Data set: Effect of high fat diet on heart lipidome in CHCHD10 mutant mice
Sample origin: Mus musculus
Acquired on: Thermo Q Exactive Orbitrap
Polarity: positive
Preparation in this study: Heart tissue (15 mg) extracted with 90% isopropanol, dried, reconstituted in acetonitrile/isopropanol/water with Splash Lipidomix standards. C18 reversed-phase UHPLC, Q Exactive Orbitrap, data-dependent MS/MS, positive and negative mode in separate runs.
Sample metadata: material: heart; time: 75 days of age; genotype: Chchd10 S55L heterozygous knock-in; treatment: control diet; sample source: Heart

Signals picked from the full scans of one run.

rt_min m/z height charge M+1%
16.40 522.5968 2.2e6 1 40
16.40 812.5406 1.6e6 1 47
16.40 704.4941 1.3e6 - -
16.40 723.0469 4.6e5 - -
16.40 276.9331 2.6e5 - -
16.42 752.5192 1.2e6 - -
16.42 704.6589 1.1e6 - -
16.42 880.5058 1.0e6 - -
16.42 789.0307 7.1e5 2 105
16.42 722.5107 5.8e5 - -
16.43 796.5830 3.4e6 1 51
16.43 653.5404 1.3e6 - -
16.43 391.2834 1.2e6 1 22
16.43 949.5095 1.1e6 - -
16.43 651.5076 9.6e5 - -
16.43 818.6048 5.7e5 - -
16.45 874.4943 2.5e6 1 65
16.45 862.5565 2.1e6 - -
16.45 752.5559 1.2e6 - -
16.45 721.5846 1.1e6 - -
16.47 938.6650 7.9e5 - -
16.49 766.5725 5.2e6 1 54
16.49 754.5331 3.1e6 1 48
16.49 746.5115 2.4e6 1 52
16.49 760.6254 1.6e6 1 68
16.49 733.6234 1.5e6 - -
16.49 775.5432 1.1e6 - -
16.49 741.5578 8.7e5 - -
16.53 854.5737 4.8e6 1 57
16.53 820.5213 3.7e6 1 65
16.53 732.4840 2.5e6 - -
16.53 740.5562 1.1e6 - -
16.55 793.5562 1.4e6 - -
16.57 690.5052 1.4e6 - -
16.63 925.5151 2.2e6 - -
16.65 850.5580 3.0e6 1 72
16.66 341.3042 4.2e6 - -
16.66 863.5616 4.1e6 1 39
16.68 808.5212 5.3e6 1 50
16.68 645.5445 3.8e6 - -
16.68 583.3234 2.7e6 - -
16.68 988.6827 2.7e6 - -
16.68 974.6669 1.2e6 - -
16.70 831.5687 1.8e6 - -
16.70 603.2913 1.4e6 - -
16.72 734.5090 1.9e6 1 49
16.74 913.5781 2.3e6 1 44
16.74 865.6408 2.2e6 1 71
16.76 654.5527 2.3e6 - -
16.76 884.6148 1.4e6 - -
16.76 926.5203 1.4e6 - -
16.76 768.5878 1.3e6 - -
16.78 653.5486 3.4e6 - -
16.78 802.4737 1.5e6 - -
16.78 391.2835 5.5e5 - -
16.80 830.5641 3.7e6 - -
16.80 860.6141 2.3e6 - -
16.80 728.5209 1.2e6 - -
16.84 891.6553 1.4e6 1 77
16.84 754.5747 9.7e5 - -
16.86 742.5742 2.0e6 1 57
16.86 797.5278 1.4e6 - -
16.87 762.5268 2.8e6 1 49
16.91 796.5238 2.6e6 - -
16.95 720.5519 1.8e6 - -
16.99 722.5110 3.3e6 - -
17.01 551.5021 1.0e6 - -
17.01 339.2888 6.8e5 - -
17.05 815.5490 2.7e6 - -
17.10 784.4443 2.4e6 - -
17.12 846.5979 3.9e6 1 52
17.12 700.2324 2.0e6 - -
17.12 770.5665 1.9e6 - -
17.12 827.5599 1.6e6 - -
17.12 701.2342 1.6e6 - -
17.12 615.5351 1.2e6 - -
17.12 850.5585 1.0e6 - -
17.14 826.5583 1.7e6 - -
17.16 822.5420 4.2e6 1 59
17.16 771.5138 2.9e6 1 44
17.16 840.5606 2.6e6 - -
17.16 834.5268 1.5e6 - -
17.18 909.5447 1.4e6 - -
17.20 727.5726 1.2e6 - -
17.24 820.5465 1.4e6 1 68
17.24 532.4098 6.8e5 - -
17.26 724.5284 2.8e6 1 56
17.26 641.3029 9.5e5 - -
17.26 856.5827 9.3e5 - -
17.26 388.3416 8.9e5 - -
17.28 814.5692 2.5e6 1 57
17.28 778.4747 1.6e6 1 57
17.28 841.6408 1.6e6 - -
17.28 710.5120 1.1e6 - -
17.29 698.5108 1.1e6 - -
17.29 827.6255 1.0e6 - -
17.31 830.5671 4.8e6 1 52
17.31 837.6062 3.9e6 - -
17.31 809.6654 2.2e6 1 40
17.31 846.5406 1.2e6 - -
17.33 682.5600 1.7e6 - -
17.33 842.6403 1.3e6 - -
17.35 700.5707 3.9e6 1 50
17.35 690.5416 3.0e6 1 41
17.37 867.6555 2.0e6 1 59
17.37 499.5201 1.0e6 - -
17.37 517.5316 5.8e5 - -
17.37 835.5599 5.7e5 - -
17.39 785.5106 3.9e6 - -
17.39 778.5347 3.6e6 1 58
17.39 749.6154 1.5e6 - -
17.41 653.5500 4.6e6 - -
17.41 654.5520 3.2e6 - -
17.41 913.5775 2.5e6 1 51
17.41 745.5586 1.9e6 - -
17.43 784.4651 1.7e6 - -
17.43 804.4923 1.1e6 1 46
17.45 850.5570 3.6e6 1 53
17.45 775.5936 2.9e6 1 34
17.47 927.5296 9.6e5 - -
17.49 632.5585 1.3e6 - -
17.49 651.5318 8.1e5 - -
17.51 605.5406 1.4e6 - -
17.51 823.5433 9.9e5 - -
17.52 833.5844 2.4e6 - -
17.52 777.5604 8.3e5 - -
17.52 341.3044 7.7e5 - -
17.52 739.6506 6.9e5 - -
17.54 804.5878 4.7e6 1 55
17.54 742.5715 1.6e6 - -
17.54 918.6861 1.5e6 - -
17.54 1191.7704 1.2e6 1 73
17.54 757.6376 1.2e6 - -
17.54 372.3183 1.0e6 - -
17.54 738.6220 1.0e6 - -
17.54 815.5722 8.4e5 - -
17.54 591.5328 7.3e5 - -
17.54 848.5570 6.4e5 - -
17.56 641.5506 1.5e6 - -
17.56 391.2835 1.1e6 - -
17.56 810.5336 1.0e6 - -
17.56 901.5790 9.5e5 - -
17.58 918.6069 1.9e6 1 68
17.58 818.5667 1.5e6 1 50
17.58 754.4769 1.3e6 - -
17.58 494.5647 1.1e6 - -
17.58 752.6611 8.4e5 - -
17.58 863.5611 3.5e5 - -
17.60 531.4068 2.3e6 1 42
17.60 864.5711 1.4e6 1 48
17.60 339.2888 3.6e5 - -
17.60 429.3724 3.6e5 - -
17.62 817.6411 1.7e6 1 75
17.62 848.6129 1.1e6 - -
17.62 642.5535 9.4e5 - -
17.64 786.4812 2.4e6 - -
17.64 364.2603 1.6e6 - -
17.64 888.6362 6.7e5 - -
17.64 834.6408 4.2e5 - -
17.66 749.4731 2.3e6 - -
17.68 385.2730 2.5e6 1 36
17.68 519.4958 1.0e6 - -
17.70 518.4929 1.7e6 - -
17.70 843.6570 1.5e6 - -
17.70 787.4847 1.2e6 - -
17.70 654.5523 9.9e5 - -
17.72 886.6294 3.2e6 1 62
17.72 849.6461 3.1e6 1 55
17.72 526.2923 2.5e6 1 29
17.72 536.5034 1.3e6 - -
17.72 637.5179 7.3e5 - -
17.74 804.5515 3.8e6 1 51
17.74 807.6360 3.6e6 1 40
17.74 508.2816 2.9e6 1 27
17.74 780.4907 1.3e6 - -
17.74 861.5449 7.2e5 - -
17.75 820.5805 1.2e6 1 59
17.77 633.5227 2.4e6 1 66
17.77 390.2762 7.0e5 - -
17.79 812.4992 2.1e6 1 53
17.81 875.6604 1.7e6 1 76
17.81 860.5407 1.4e6 - -
17.83 591.5335 2.1e6 1 49
17.83 764.5541 9.5e5 - -
17.87 754.5393 2.1e6 1 43
17.87 724.5275 1.6e6 - -
17.89 872.5521 4.7e6 1 52
17.91 341.3043 5.7e5 - -
17.95 858.5857 4.9e6 - -
17.96 834.4463 3.3e6 1 69
17.96 818.5705 1.7e6 - -
17.96 743.6073 7.0e5 - -
17.98 911.5634 3.9e6 1 82
17.98 625.5187 3.1e6 - -
17.98 800.5555 1.5e6 - -
18.00 536.1644 4.9e6 1 37
18.00 924.5979 1.2e6 - -
18.00 610.5276 1.2e6 - -
18.02 692.5227 3.8e6 1 43
18.02 807.5694 1.7e6 - -
18.04 570.5471 3.0e6 1 38
18.04 781.5886 1.9e6 - -
18.04 892.6549 1.3e6 - -
18.04 628.5370 1.1e6 - -
18.06 832.5855 1.8e6 1 69
18.06 627.5326 1.6e6 - -
18.06 779.5657 1.3e6 - -
18.06 651.5327 1.2e6 - -
18.06 388.3411 8.2e5 - -
18.08 733.5466 2.4e6 - -
18.08 780.5909 2.3e6 - -
18.08 814.5319 1.8e6 - -
18.08 391.2832 9.9e5 - -
18.10 531.4067 2.1e6 1 37
18.10 844.6163 1.2e6 - -
18.10 538.1612 9.2e5 - -
18.10 719.5426 5.5e5 - -
18.12 806.6038 2.8e6 1 54
18.12 863.6337 2.5e6 - -
18.12 848.6117 2.2e6 1 43
18.12 704.5202 1.8e6 - -
18.12 862.5556 1.2e6 - -
18.12 502.2921 9.7e5 - -
18.14 730.5391 2.6e6 - -
18.14 825.6451 1.6e6 - -
18.14 762.4809 1.4e6 - -
18.14 782.6023 9.3e5 - -
18.14 364.2603 7.3e5 - -
18.16 780.5527 3.8e6 1 46
18.16 583.5077 2.9e6 1 57
18.16 674.5122 2.3e6 - -
18.18 762.5373 3.9e6 1 58
18.18 735.4647 1.0e6 - -
18.21 609.5230 1.8e6 - -
18.21 788.5429 1.7e6 - -
18.21 361.2729 7.5e5 - -
18.25 820.5823 1.6e6 - -
18.27 798.5419 3.9e6 1 48
18.31 512.5300 4.2e6 - -
18.37 786.5399 3.3e6 - -
18.40 848.5554 3.0e6 1 64
18.42 849.6175 2.6e6 - -
18.44 906.6060 2.1e6 - -
18.44 773.5868 9.8e5 - -
18.50 863.6315 1.8e6 - -
18.50 753.6136 1.5e6 - -
18.50 794.6361 1.5e6 - -
18.52 879.6554 2.1e6 - -
18.52 706.5739 1.6e6 - -
18.54 369.3516 2.2e6 - -
18.54 797.6188 1.9e6 - -
18.54 383.3304 1.6e6 - -
18.56 809.6484 5.2e6 - -
18.60 631.5658 2.8e6 - -
18.63 787.1836 2.6e6 - -
18.71 769.5949 1.9e6 - -
18.75 780.5496 4.8e6 1 65
18.75 764.5593 2.5e6 - -
18.75 774.5421 2.4e6 - -
18.75 818.5680 2.0e6 - -
18.75 786.0120 1.6e6 - -
18.77 802.5713 4.0e6 - -
18.77 702.5444 3.4e6 1 33
18.77 772.5833 2.4e6 - -
18.77 1191.3847 1.5e6 - -
18.77 632.5664 1.4e6 - -
18.79 785.5894 3.6e6 - -
18.79 682.5379 3.0e6 1 48
18.79 772.5231 2.9e6 - -
18.81 756.5495 3.2e6 - -
18.81 832.5818 2.4e6 - -
18.82 740.5215 4.6e6 1 45
18.84 736.5750 3.4e6 - -
18.84 513.5361 1.3e6 - -
18.86 806.5085 3.4e6 1 44
18.88 855.6562 3.1e6 1 37
18.88 784.6641 2.0e6 - -
18.92 341.3047 7.7e5 - -
18.96 657.5800 2.4e6 - -
18.96 653.5493 1.8e6 - -
18.96 804.5880 1.5e6 - -
18.98 870.6755 3.3e6 - -
18.98 934.6346 2.0e6 - -
19.00 1048.8207 1.7e6 - -
19.00 669.3338 1.4e6 - -
19.02 728.6018 3.4e6 1 46
19.04 772.5823 5.2e6 1 54
19.04 841.6383 1.8e6 - -
19.05 850.5715 2.7e6 1 72
19.05 858.5963 2.0e6 1 83
19.05 766.5700 1.7e6 1 67
19.09 792.6256 4.7e6 1 58
19.09 391.2843 1.5e6 - -
19.09 744.6610 1.3e6 - -
19.09 728.5566 9.5e5 - -
19.09 832.5830 8.5e5 - -
19.11 850.6282 4.1e6 1 61
19.11 783.5116 1.4e6 - -
19.15 845.6742 4.5e6 1 62
19.15 829.6770 1.4e6 1 64
19.19 744.6435 1.7e6 - -
19.19 385.2731 1.1e6 - -
19.19 392.2915 5.2e5 - -
19.21 782.5111 3.3e6 - -
19.21 831.6539 2.1e6 1 55
19.21 526.2922 1.4e6 - -
19.21 611.5400 1.3e6 - -
19.21 877.6761 1.2e6 1 72
19.21 791.5632 1.0e6 - -
19.23 1004.7941 3.0e6 1 52
19.23 635.5385 2.8e6 1 42
19.23 814.5139 1.7e6 - -
19.23 714.5432 1.4e6 1 67
19.25 755.5658 3.7e6 - -
19.25 522.5968 2.6e6 1 43
19.25 842.5867 2.0e6 1 50
19.25 508.2821 1.4e6 - -
19.25 550.6286 1.1e6 - -
19.26 658.5386 4.4e6 1 54
19.26 768.5835 2.3e6 1 48
19.26 727.5471 1.8e6 - -
19.26 746.6747 1.6e6 - -
19.26 547.4725 9.7e5 - -
19.26 756.5502 9.6e5 - -
19.26 735.6586 8.0e5 - -
19.28 888.6458 3.4e6 1 46
19.28 684.5547 1.4e6 - -
19.28 742.5725 1.1e6 1 63
19.28 868.6024 1.0e6 - -
19.28 388.3413 9.7e5 - -
19.28 311.2575 2.5e5 - -
19.30 774.5422 3.3e6 1 47
19.30 790.5316 1.5e6 - -
19.30 818.6009 1.0e6 - -
19.32 832.5824 1.1e6 1 61
19.34 371.3152 4.8e6 1 29
19.34 822.5950 4.7e6 1 44
19.34 876.5863 2.4e6 1 42
19.34 586.5213 2.1e6 1 35
19.36 564.5342 4.8e6 1 40
19.38 850.5714 1.4e6 - -
19.40 337.2732 2.2e6 1 15
19.40 804.6263 1.7e6 1 44
19.40 895.6898 1.6e6 - -
19.40 795.5094 1.1e6 - -
19.40 836.5470 3.3e5 - -
19.42 804.5874 1.7e6 - -
19.42 795.4948 1.6e6 - -
19.42 896.6896 1.5e6 - -
19.42 767.6146 9.5e5 - -
19.42 881.6738 9.3e5 - -
19.42 749.5318 3.6e5 - -
19.44 764.5590 2.8e6 1 41
19.44 832.5214 2.6e6 1 63
19.46 627.5347 8.0e5 - -
19.46 632.5243 7.9e5 - -
19.46 851.5724 7.2e5 - -
19.46 591.4976 7.1e5 - -
19.46 706.5385 6.4e5 - -
19.46 613.5552 5.7e5 - -
19.46 1148.3242 5.4e5 - -
19.46 748.5830 4.3e5 - -
19.46 775.6308 2.5e5 - -
19.48 629.5497 3.8e6 1 47
19.48 800.5538 3.1e6 - -
19.48 524.5762 2.6e6 1 47
19.48 876.6424 1.1e6 1 66
19.48 720.5519 1.1e6 - -
19.48 890.6609 9.7e5 - -
19.48 824.5546 9.2e5 - -
19.48 798.6830 8.7e5 - -
19.48 633.5802 6.8e5 - -
19.48 819.5601 5.4e5 - -
19.48 1146.3271 5.3e5 - -
19.48 383.3299 3.1e5 - -
19.50 808.5226 1.6e6 1 50
19.50 871.6869 9.4e5 - -
19.50 910.6322 5.2e5 - -
19.51 531.4074 2.3e6 - -
19.51 686.5567 5.9e5 - -
19.51 338.3410 4.9e5 - -
19.51 716.5955 2.4e5 - -
19.53 960.7681 3.5e6 1 51
19.53 774.6281 2.1e6 - -
19.53 1169.7356 2.1e6 1 97
19.53 617.5119 2.1e6 1 31
19.55 599.5028 5.1e6 1 36
19.55 723.5092 4.1e6 - -
19.55 724.5241 2.9e6 - -
19.55 607.3888 1.7e6 - -
19.55 707.4899 1.4e6 - -
19.55 801.5594 1.4e6 - -
19.55 848.2716 1.2e6 1 73
19.55 804.5497 9.1e5 - -
19.55 734.6023 8.3e5 - -
19.57 736.5434 5.0e6 1 47
19.57 685.4358 1.5e6 - -
19.57 846.6668 9.4e5 - -
19.59 918.6827 2.0e6 - -
19.61 490.4246 2.9e6 - -
